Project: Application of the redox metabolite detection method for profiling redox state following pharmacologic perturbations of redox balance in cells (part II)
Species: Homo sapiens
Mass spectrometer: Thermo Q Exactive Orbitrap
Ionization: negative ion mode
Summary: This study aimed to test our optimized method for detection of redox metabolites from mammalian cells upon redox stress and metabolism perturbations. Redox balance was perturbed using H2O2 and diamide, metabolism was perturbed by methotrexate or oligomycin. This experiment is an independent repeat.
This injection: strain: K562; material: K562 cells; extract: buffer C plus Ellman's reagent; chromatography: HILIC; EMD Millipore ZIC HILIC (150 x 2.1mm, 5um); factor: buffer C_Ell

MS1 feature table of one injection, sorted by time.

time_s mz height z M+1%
576 389.050 1.3e5 - -
576 546.128 1.3e5 - -
576 235.171 1.2e5 - -
576 226.018 1.2e5 - -
576 550.118 1.1e5 1 13
576 346.057 1.0e5 - -
578 154.062 6.9e5 - -
578 130.023 2.5e5 - -
578 573.148 2.4e5 1 11
578 339.058 1.7e5 - -
578 223.028 1.1e5 - -
578 253.217 9.9e4 - -
578 364.992 9.5e4 - -
578 250.094 9.3e4 - -
578 275.013 8.3e4 - -
578 328.128 8.1e4 - -
578 236.031 7.7e4 - -
578 317.114 6.3e4 - -
580 341.052 9.3e5 1 15
580 307.074 2.9e5 - -
581 548.191 7.5e5 - -
581 397.116 7.4e5 1 10
581 717.193 6.7e5 - -
581 365.126 6.5e5 - -
581 119.035 3.8e5 - -
581 226.049 3.4e5 - -
581 185.969 3.3e5 - -
581 257.091 3.0e5 - -
581 514.138 2.4e5 - -
581 391.085 2.1e5 1 31
581 374.087 1.4e5 - -
581 229.060 1.4e5 - -
581 239.060 1.1e5 - -
581 312.086 1.1e5 - -
581 284.268 8.3e4 - -
581 380.074 8.2e4 - -
581 304.115 6.8e4 - -
581 690.219 6.5e4 - -
582 287.102 3.6e5 - -
583 427.126 9.5e5 1 20
583 146.040 9.4e5 - -
583 95.962 8.8e5 - -
583 146.051 6.7e5 - -
583 167.035 4.8e5 - -
583 218.036 4.2e5 - -
583 200.069 3.8e5 - -
583 344.061 3.1e5 - -
583 170.010 2.9e5 - -
583 98.974 2.5e5 - -
583 306.052 2.2e5 - -
583 229.959 2.0e5 - -
583 228.064 1.5e5 - -
583 409.100 1.2e5 - -
583 220.033 1.1e5 - -
583 445.092 1.1e5 - -
583 316.085 9.9e4 - -
583 520.160 9.0e4 - -
583 534.159 9.0e4 - -
583 360.025 9.0e4 - -
583 371.067 8.9e4 - -
583 536.030 8.8e4 - -
583 239.140 8.2e4 - -
583 470.167 8.1e4 - -
583 298.047 7.3e4 - -
583 294.052 6.8e4 - -
584 695.248 6.3e5 1 29
584 505.145 4.1e5 1 23
585 168.028 8.7e5 - -
585 156.030 7.8e5 - -
585 688.215 5.6e5 1 20
585 147.043 4.9e5 - -
585 152.060 4.2e5 - -
585 351.094 3.4e5 1 19
585 337.094 3.2e5 1 19
585 659.234 2.8e5 1 15
585 322.079 2.0e5 1 5
585 533.139 1.6e5 - -
585 549.194 1.5e5 - -
585 314.113 1.3e5 - -
585 338.073 1.2e5 - -
585 245.056 1.1e5 - -
585 357.108 1.1e5 - -
585 244.049 1.1e5 - -
585 681.218 9.9e4 - -
585 687.230 8.5e4 - -
585 366.129 8.5e4 - -
585 515.142 8.4e4 - -
585 449.108 8.1e4 - -
585 484.148 7.7e4 - -
585 265.021 7.4e4 - -
585 580.066 6.5e4 - -
585 572.575 6.3e4 - -
585 293.100 6.1e4 - -
585 343.126 5.9e4 - -
586 315.081 5.6e5 - -
587 131.083 8.6e5 - -
587 174.035 6.9e5 - -
587 174.089 6.9e5 - -
587 112.041 3.3e5 - -
587 131.054 2.4e5 - -
